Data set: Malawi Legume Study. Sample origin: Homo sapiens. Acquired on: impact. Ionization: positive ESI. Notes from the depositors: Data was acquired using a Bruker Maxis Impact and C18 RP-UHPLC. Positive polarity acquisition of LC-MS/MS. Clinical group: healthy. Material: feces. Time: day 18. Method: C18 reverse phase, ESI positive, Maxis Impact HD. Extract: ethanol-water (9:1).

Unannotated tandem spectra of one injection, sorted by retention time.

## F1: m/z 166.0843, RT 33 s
| m/z | rel. int. |
|---|---|
| 84.9599 | 22 |
| 102.9744 | 5 |
| 119.0178 | 7 |
| 120.0801 | 100 |
| 125.9843 | 6 |
| 143.9962 | 13 |
| 145.0593 | 6 |
| 154.9656 | 6 |
| 162.0083 | 20 |
| 166.0858 | 43 |

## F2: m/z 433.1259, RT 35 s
| m/z | rel. int. |
|---|---|
| 140.0167 | 76 |
| 182.0249 | 58 |
| 208.0402 | 21 |
| 349.0863 | 61 |
| 379.0978 | 81 |
| 380.1012 | 22 |
| 397.0993 | 29 |
| 415.1155 | 100 |
| 416.1149 | 29 |
| 433.1278 | 18 |

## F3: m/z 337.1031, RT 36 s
| m/z | rel. int. |
|---|---|
| 112.0865 | 8 |
| 128.0532 | 7 |
| 158.9262 | 7 |
| 163.0726 | 6 |
| 189.0657 | 18 |
| 202.0102 | 7 |
| 272.9872 | 6 |
| 312.9333 | 7 |
| 323.1015 | 32 |
| 337.1013 | 100 |

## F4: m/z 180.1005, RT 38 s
| m/z | rel. int. |
|---|---|
| 110.0983 | 17 |
| 123.0468 | 14 |
| 133.0513 | 9 |
| 157.9682 | 9 |
| 161.0252 | 11 |
| 171.0658 | 11 |
| 171.0968 | 100 |
| 172.0991 | 15 |
| 175.0616 | 14 |
| 180.0989 | 78 |

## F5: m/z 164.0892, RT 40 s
| m/z | rel. int. |
|---|---|
| 84.9601 | 9 |
| 120.0792 | 8 |
| 120.9771 | 6 |
| 129.0672 | 7 |
| 139.9826 | 12 |
| 143.0586 | 6 |
| 146.0565 | 7 |
| 146.9591 | 9 |
| 158.0584 | 9 |
| 164.0886 | 100 |

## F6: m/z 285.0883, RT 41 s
| m/z | rel. int. |
|---|---|
| 154.0328 | 39 |
| 164.0219 | 11 |
| 184.0426 | 17 |
| 185.0520 | 17 |
| 186.9786 | 11 |
| 222.0578 | 11 |
| 239.0866 | 41 |
| 245.9240 | 11 |
| 263.9764 | 12 |
| 285.0859 | 100 |

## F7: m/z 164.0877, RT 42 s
| m/z | rel. int. |
|---|---|
| 82.0667 | 9 |
| 108.0392 | 9 |
| 116.9682 | 9 |
| 117.0773 | 10 |
| 121.0563 | 9 |
| 130.0632 | 9 |
| 132.1776 | 12 |
| 146.0632 | 12 |
| 158.0603 | 16 |
| 164.0863 | 100 |

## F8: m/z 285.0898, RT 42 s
| m/z | rel. int. |
|---|---|
| 98.9797 | 9 |
| 123.1216 | 9 |
| 154.0296 | 24 |
| 162.0526 | 9 |
| 180.0482 | 13 |
| 239.0794 | 33 |
| 241.0804 | 10 |
| 243.0865 | 11 |
| 252.7821 | 12 |
| 285.0875 | 100 |

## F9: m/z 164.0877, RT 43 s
| m/z | rel. int. |
|---|---|
| 96.0798 | 5 |
| 98.0966 | 4 |
| 106.0756 | 3 |
| 124.0788 | 8 |
| 129.0457 | 4 |
| 139.9834 | 3 |
| 146.0582 | 7 |
| 147.0635 | 7 |
| 159.0646 | 3 |
| 164.0864 | 100 |

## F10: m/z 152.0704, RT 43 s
| m/z | rel. int. |
|---|---|
| 110.0606 | 25 |
| 112.0021 | 6 |
| 124.0808 | 5 |
| 128.0190 | 9 |
| 152.0688 | 100 |

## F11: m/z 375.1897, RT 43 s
| m/z | rel. int. |
|---|---|
| 149.0289 | 12 |
| 167.0192 | 10 |
| 176.0764 | 10 |
| 179.0318 | 9 |
| 187.0603 | 8 |
| 248.9182 | 9 |
| 261.0432 | 9 |
| 286.9021 | 9 |
| 351.9653 | 9 |
| 375.1890 | 100 |

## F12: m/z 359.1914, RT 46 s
| m/z | rel. int. |
|---|---|
| 136.1052 | 4 |
| 138.0834 | 4 |
| 142.0229 | 4 |
| 174.0518 | 7 |
| 176.0740 | 7 |
| 214.0764 | 3 |
| 313.2063 | 3 |
| 341.1855 | 10 |
| 342.1880 | 6 |
| 359.1951 | 100 |

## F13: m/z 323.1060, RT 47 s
| m/z | rel. int. |
|---|---|
| 107.0479 | 12 |
| 128.0512 | 13 |
| 133.0270 | 8 |
| 151.0686 | 10 |
| 160.0439 | 23 |
| 174.0540 | 9 |
| 189.0692 | 100 |
| 191.0775 | 25 |
| 229.0661 | 14 |
| 323.1029 | 65 |

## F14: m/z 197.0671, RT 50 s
| m/z | rel. int. |
|---|---|
| 84.9623 | 76 |
| 116.0106 | 50 |
| 133.0566 | 100 |
| 134.0107 | 62 |
| 174.9820 | 50 |
| 176.0154 | 64 |
| 179.0555 | 50 |
| 181.1250 | 56 |
| 181.9713 | 80 |
| 186.0530 | 62 |

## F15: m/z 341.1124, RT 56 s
| m/z | rel. int. |
|---|---|
| 104.0596 | 11 |
| 112.0788 | 14 |
| 143.0590 | 14 |
| 189.0662 | 43 |
| 190.0662 | 11 |
| 219.1209 | 10 |
| 229.0679 | 12 |
| 276.9901 | 10 |
| 323.1068 | 100 |
| 324.1113 | 19 |

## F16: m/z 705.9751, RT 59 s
| m/z | rel. int. |
|---|---|
| 267.0536 | 16 |
| 379.9719 | 12 |
| 447.5029 | 11 |
| 451.9718 | 11 |
| 534.9424 | 16 |
| 569.9225 | 10 |
| 581.8627 | 15 |
| 622.0539 | 12 |
| 644.0137 | 100 |
| 645.0181 | 24 |

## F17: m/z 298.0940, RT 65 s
| m/z | rel. int. |
|---|---|
| 95.0864 | 12 |
| 134.1013 | 13 |
| 136.0605 | 100 |
| 145.0408 | 10 |
| 172.0863 | 8 |
| 219.0165 | 8 |
| 257.2466 | 8 |
| 269.0311 | 9 |
| 279.2372 | 10 |
| 298.0910 | 33 |

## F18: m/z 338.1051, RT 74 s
| m/z | rel. int. |
|---|---|
| 99.0458 | 37 |
| 266.1311 | 43 |
| 269.1057 | 40 |
| 284.8641 | 54 |
| 291.1189 | 35 |
| 304.1245 | 89 |
| 315.0477 | 60 |
| 331.2280 | 49 |
| 336.2026 | 54 |
| 338.1080 | 100 |

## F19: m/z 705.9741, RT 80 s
| m/z | rel. int. |
|---|---|
| 84.9645 | 8 |
| 355.0089 | 9 |
| 439.7806 | 9 |
| 508.4598 | 11 |
| 560.2573 | 8 |
| 597.2378 | 16 |
| 600.5104 | 10 |
| 622.0308 | 14 |
| 644.0113 | 100 |
| 645.0090 | 27 |

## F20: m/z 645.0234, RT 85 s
| m/z | rel. int. |
|---|---|
| 213.8273 | 32 |
| 311.3412 | 30 |
| 376.3771 | 42 |
| 388.0610 | 28 |
| 420.9220 | 33 |
| 427.0181 | 28 |
| 453.9564 | 41 |
| 463.8153 | 39 |
| 510.1409 | 36 |
| 645.0228 | 100 |

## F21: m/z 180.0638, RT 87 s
| m/z | rel. int. |
|---|---|
| 80.0492 | 9 |
| 105.0343 | 100 |
| 120.0793 | 13 |
| 126.9752 | 11 |
| 127.9833 | 10 |
| 134.0078 | 11 |
| 139.0434 | 12 |
| 140.0816 | 9 |
| 149.9681 | 9 |
| 180.0647 | 16 |

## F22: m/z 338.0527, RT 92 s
| m/z | rel. int. |
|---|---|
| 167.0206 | 46 |
| 182.0686 | 39 |
| 211.0442 | 37 |
| 215.8573 | 39 |
| 266.8244 | 36 |
| 282.0317 | 100 |
| 282.9269 | 40 |
| 300.9836 | 67 |
| 335.2074 | 43 |
| 336.1872 | 63 |

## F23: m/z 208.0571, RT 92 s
| m/z | rel. int. |
|---|---|
| 92.0459 | 5 |
| 130.9977 | 7 |
| 144.0440 | 7 |
| 147.9983 | 8 |
| 148.0430 | 6 |
| 149.0648 | 8 |
| 162.0530 | 100 |
| 175.1113 | 7 |
| 176.9800 | 5 |
| 190.0521 | 29 |

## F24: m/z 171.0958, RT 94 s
| m/z | rel. int. |
|---|---|
| 84.9596 | 14 |
| 88.9532 | 8 |
| 125.9872 | 12 |
| 131.9282 | 10 |
| 132.0065 | 7 |
| 141.0461 | 6 |
| 146.0597 | 6 |
| 150.0131 | 27 |
| 160.0747 | 8 |
| 171.0963 | 100 |

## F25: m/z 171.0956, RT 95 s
| m/z | rel. int. |
|---|---|
| 84.9600 | 6 |
| 88.9563 | 5 |
| 112.9929 | 4 |
| 122.0157 | 3 |
| 136.0763 | 6 |
| 136.1144 | 4 |
| 143.9932 | 4 |
| 150.0138 | 6 |
| 152.9592 | 6 |
| 171.0960 | 100 |

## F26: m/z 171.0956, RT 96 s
| m/z | rel. int. |
|---|---|
| 84.9613 | 7 |
| 115.0513 | 5 |
| 136.0725 | 3 |
| 142.0752 | 3 |
| 145.0535 | 4 |
| 146.0589 | 3 |
| 150.0165 | 5 |
| 150.0708 | 5 |
| 160.0735 | 7 |
| 171.0953 | 100 |

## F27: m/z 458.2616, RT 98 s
| m/z | rel. int. |
|---|---|
| 118.0867 | 100 |
| 233.0334 | 14 |
| 263.0447 | 8 |
| 306.8914 | 8 |
| 319.8023 | 11 |
| 333.9019 | 10 |
| 353.9018 | 10 |
| 361.9790 | 9 |
| 389.1013 | 9 |
| 391.8382 | 8 |

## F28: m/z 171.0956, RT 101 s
| m/z | rel. int. |
|---|---|
| 82.0669 | 1 |
| 83.0751 | 1 |
| 96.0801 | 1 |
| 115.0516 | 2 |
| 136.0750 | 2 |
| 146.0588 | 1 |
| 158.0587 | 2 |
| 159.0681 | 1 |
| 160.0737 | 3 |
| 171.0956 | 100 |

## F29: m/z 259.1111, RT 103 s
| m/z | rel. int. |
|---|---|
| 85.0326 | 8 |
| 112.0772 | 8 |
| 113.0196 | 12 |
| 160.0708 | 18 |
| 171.0919 | 14 |
| 173.0405 | 8 |
| 189.0709 | 7 |
| 198.9865 | 8 |
| 253.0534 | 12 |
| 259.1103 | 100 |

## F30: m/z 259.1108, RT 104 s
| m/z | rel. int. |
|---|---|
| 83.0168 | 8 |
| 85.0305 | 11 |
| 103.0442 | 9 |
| 115.0529 | 5 |
| 131.0006 | 7 |
| 149.0124 | 7 |
| 159.0305 | 7 |
| 160.0737 | 9 |
| 171.0970 | 12 |
| 259.1097 | 100 |

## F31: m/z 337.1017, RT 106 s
| m/z | rel. int. |
|---|---|
| 111.0015 | 9 |
| 174.0427 | 8 |
| 217.0841 | 14 |
| 218.9923 | 9 |
| 244.9062 | 8 |
| 277.9444 | 9 |
| 285.0007 | 10 |
| 294.8586 | 8 |
| 300.6854 | 16 |
| 337.0998 | 100 |

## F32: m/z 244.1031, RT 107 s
| m/z | rel. int. |
|---|---|
| 85.0311 | 7 |
| 86.0961 | 6 |
| 109.1030 | 7 |
| 117.0563 | 6 |
| 141.9919 | 6 |
| 146.0595 | 12 |
| 156.0908 | 100 |
| 175.0592 | 9 |
| 203.0749 | 7 |
| 204.0880 | 8 |

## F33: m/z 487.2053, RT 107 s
| m/z | rel. int. |
|---|---|
| 252.9732 | 12 |
| 263.9928 | 11 |
| 268.8770 | 11 |
| 284.9907 | 15 |
| 293.1628 | 12 |
| 311.1777 | 100 |
| 312.1789 | 11 |
| 374.9579 | 13 |
| 442.2405 | 11 |
| 487.2083 | 22 |

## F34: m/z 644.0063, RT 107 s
| m/z | rel. int. |
|---|---|
| 194.9778 | 9 |
| 304.1270 | 9 |
| 357.0599 | 10 |
| 452.7841 | 9 |
| 479.9683 | 7 |
| 537.8636 | 8 |
| 548.7150 | 8 |
| 602.0160 | 8 |
| 641.0005 | 10 |
| 644.0111 | 100 |

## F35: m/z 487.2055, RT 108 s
| m/z | rel. int. |
|---|---|
| 172.0715 | 9 |
| 211.8910 | 10 |
| 293.1672 | 16 |
| 311.1320 | 10 |
| 311.1740 | 100 |
| 312.1787 | 26 |
| 347.9005 | 10 |
| 352.0043 | 10 |
| 382.9967 | 9 |
| 467.2023 | 9 |

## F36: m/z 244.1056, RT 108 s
| m/z | rel. int. |
|---|---|
| 85.0301 | 4 |
| 156.0906 | 100 |
| 174.0521 | 4 |
| 175.0601 | 6 |
| 203.0816 | 6 |
| 244.1051 | 6 |

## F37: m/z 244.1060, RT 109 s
| m/z | rel. int. |
|---|---|
| 146.0599 | 4 |
| 156.0902 | 100 |
| 175.0611 | 6 |
| 203.0808 | 5 |
| 244.1052 | 6 |

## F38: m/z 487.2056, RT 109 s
| m/z | rel. int. |
|---|---|
| 293.1632 | 4 |
| 311.0938 | 4 |
| 311.1744 | 100 |
| 312.1776 | 21 |
| 487.2073 | 43 |

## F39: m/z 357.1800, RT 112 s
| m/z | rel. int. |
|---|---|
| 75.0481 | 5 |
| 140.0674 | 4 |
| 172.0731 | 7 |
| 176.0710 | 16 |
| 181.0679 | 4 |
| 182.1152 | 12 |
| 229.1223 | 4 |
| 339.1657 | 9 |
| 340.1646 | 4 |
| 357.1790 | 100 |

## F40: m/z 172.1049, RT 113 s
| m/z | rel. int. |
|---|---|
| 82.0671 | 6 |
| 122.0182 | 5 |
| 132.0042 | 4 |
| 146.0595 | 7 |
| 150.0133 | 14 |
| 158.0600 | 7 |
| 160.0730 | 8 |
| 162.0037 | 4 |
| 162.0538 | 5 |
| 172.1031 | 100 |

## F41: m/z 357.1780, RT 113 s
| m/z | rel. int. |
|---|---|
| 176.0691 | 16 |
| 182.1153 | 13 |
| 188.0722 | 7 |
| 189.0914 | 7 |
| 213.0425 | 8 |
| 268.1180 | 10 |
| 284.0015 | 8 |
| 338.7273 | 8 |
| 339.1740 | 16 |
| 357.1793 | 100 |

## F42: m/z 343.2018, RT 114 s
| m/z | rel. int. |
|---|---|
| 154.0604 | 4 |
| 162.0922 | 5 |
| 201.1203 | 4 |
| 226.1156 | 7 |
| 252.3067 | 5 |
| 295.0952 | 5 |
| 324.1814 | 5 |
| 325.1877 | 8 |
| 341.1852 | 37 |
| 343.1975 | 100 |

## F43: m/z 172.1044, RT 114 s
| m/z | rel. int. |
|---|---|
| 82.0665 | 4 |
| 84.9628 | 4 |
| 126.0919 | 4 |
| 132.0030 | 3 |
| 135.0656 | 4 |
| 136.0745 | 2 |
| 148.0156 | 5 |
| 150.0102 | 12 |
| 160.0703 | 6 |
| 172.1031 | 100 |

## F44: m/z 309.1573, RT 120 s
| m/z | rel. int. |
|---|---|
| 146.0588 | 17 |
| 169.1455 | 14 |
| 183.0816 | 14 |
| 184.0233 | 13 |
| 273.0014 | 14 |
| 286.0002 | 15 |
| 291.0601 | 15 |
| 293.1599 | 28 |
| 307.1786 | 14 |
| 309.1557 | 100 |

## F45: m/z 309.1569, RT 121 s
| m/z | rel. int. |
|---|---|
| 177.0526 | 7 |
| 184.0594 | 17 |
| 197.0733 | 10 |
| 209.0733 | 12 |
| 211.0843 | 8 |
| 222.0768 | 10 |
| 235.0837 | 7 |
| 250.0928 | 9 |
| 279.8219 | 7 |
| 309.1585 | 100 |

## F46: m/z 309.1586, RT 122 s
| m/z | rel. int. |
|---|---|
| 166.1211 | 9 |
| 172.0212 | 7 |
| 184.0582 | 7 |
| 197.0676 | 9 |
| 199.0486 | 10 |
| 200.0531 | 7 |
| 210.0609 | 7 |
| 263.0090 | 6 |
| 291.1480 | 9 |
| 309.1556 | 100 |

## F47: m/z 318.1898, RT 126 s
| m/z | rel. int. |
|---|---|
| 85.0167 | 10 |
| 86.0968 | 17 |
| 89.0660 | 10 |
| 175.0924 | 13 |
| 202.9597 | 10 |
| 208.9440 | 10 |
| 215.0799 | 16 |
| 229.0597 | 10 |
| 239.9338 | 10 |
| 318.1868 | 100 |

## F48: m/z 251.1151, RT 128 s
| m/z | rel. int. |
|---|---|
| 85.0326 | 48 |
| 101.0218 | 34 |
| 113.0248 | 49 |
| 136.1114 | 31 |
| 159.0244 | 100 |
| 160.0772 | 84 |
| 163.0937 | 95 |
| 166.1237 | 40 |
| 192.9900 | 61 |
| 226.9794 | 35 |

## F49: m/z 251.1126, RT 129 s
| m/z | rel. int. |
|---|---|
| 82.0686 | 21 |
| 85.0329 | 48 |
| 99.0111 | 24 |
| 113.0222 | 93 |
| 131.0321 | 38 |
| 149.0124 | 27 |
| 159.0287 | 23 |
| 160.0737 | 100 |
| 166.1182 | 21 |
| 176.0566 | 22 |

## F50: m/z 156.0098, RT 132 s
| m/z | rel. int. |
|---|---|
| 82.0669 | 33 |
| 92.0502 | 17 |
| 102.0420 | 20 |
| 108.0446 | 17 |
| 110.0951 | 30 |
| 116.9746 | 17 |
| 127.0411 | 23 |
| 142.9601 | 17 |
| 146.0563 | 25 |
| 156.0098 | 100 |

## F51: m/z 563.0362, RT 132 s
| m/z | rel. int. |
|---|---|
| 156.0116 | 10 |
| 293.0112 | 100 |
| 293.9786 | 8 |
| 294.0088 | 16 |
| 295.0153 | 12 |
| 312.0247 | 8 |
| 344.9826 | 11 |
| 442.9181 | 9 |
| 473.6854 | 9 |
| 495.0056 | 8 |

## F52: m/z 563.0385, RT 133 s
| m/z | rel. int. |
|---|---|
| 270.7480 | 5 |
| 271.0201 | 5 |
| 292.9795 | 6 |
| 293.0112 | 100 |
| 294.0175 | 12 |
| 295.0070 | 14 |
| 311.0192 | 9 |
| 344.9958 | 9 |
| 363.0405 | 4 |

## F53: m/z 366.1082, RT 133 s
| m/z | rel. int. |
|---|---|
| 114.0365 | 15 |
| 144.0413 | 10 |
| 160.0428 | 100 |
| 207.0785 | 17 |
| 231.9939 | 11 |
| 272.0392 | 10 |
| 306.1837 | 11 |
| 314.9366 | 11 |
| 324.9849 | 11 |
| 344.9919 | 16 |

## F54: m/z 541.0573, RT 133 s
| m/z | rel. int. |
|---|---|
| 156.0085 | 51 |
| 270.9810 | 8 |
| 271.0290 | 100 |
| 272.0338 | 20 |
| 273.0267 | 10 |
| 350.3906 | 4 |
| 363.0091 | 5 |
| 412.1962 | 4 |
| 498.4791 | 4 |

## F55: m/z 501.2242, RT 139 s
| m/z | rel. int. |
|---|---|
| 160.0757 | 13 |
| 186.0979 | 13 |
| 224.1035 | 10 |
| 264.1353 | 10 |
| 307.1802 | 25 |
| 308.1829 | 16 |
| 325.1879 | 59 |
| 326.1900 | 12 |
| 380.8659 | 10 |
| 501.2228 | 100 |

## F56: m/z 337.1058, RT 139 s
| m/z | rel. int. |
|---|---|
| 178.0430 | 11 |
| 186.9888 | 12 |
| 192.8857 | 9 |
| 261.1856 | 10 |
| 262.9289 | 10 |
| 262.9730 | 10 |
| 267.9211 | 11 |
| 302.9696 | 9 |
| 313.9153 | 12 |
| 337.1013 | 100 |

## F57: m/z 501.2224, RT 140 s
| m/z | rel. int. |
|---|---|
| 184.0764 | 6 |
| 186.0937 | 5 |
| 188.0688 | 4 |
| 253.1297 | 6 |
| 279.1413 | 3 |
| 307.1674 | 4 |
| 308.1803 | 5 |
| 325.1875 | 46 |
| 326.1923 | 7 |
| 501.2229 | 100 |

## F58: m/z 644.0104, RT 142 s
| m/z | rel. int. |
|---|---|
| 265.9290 | 8 |
| 359.2055 | 8 |
| 409.8889 | 8 |
| 414.1113 | 8 |
| 435.9931 | 11 |
| 465.7146 | 9 |
| 540.0245 | 9 |
| 602.0154 | 21 |
| 641.0087 | 9 |
| 644.0120 | 100 |

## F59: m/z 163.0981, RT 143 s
| m/z | rel. int. |
|---|---|
| 95.0810 | 1 |
| 115.0502 | 2 |
| 116.0599 | 2 |
| 117.0602 | 1 |
| 122.0982 | 1 |
| 146.0561 | 2 |
| 158.0622 | 2 |
| 159.0647 | 4 |
| 160.0745 | 9 |
| 163.0980 | 100 |

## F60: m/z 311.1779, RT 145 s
| m/z | rel. int. |
|---|---|
| 101.0635 | 47 |
| 120.0442 | 53 |
| 122.0571 | 66 |
| 134.0955 | 48 |
| 136.1132 | 100 |
| 199.9229 | 52 |
| 212.9828 | 60 |
| 265.9622 | 72 |
| 286.9263 | 47 |
| 309.1256 | 66 |
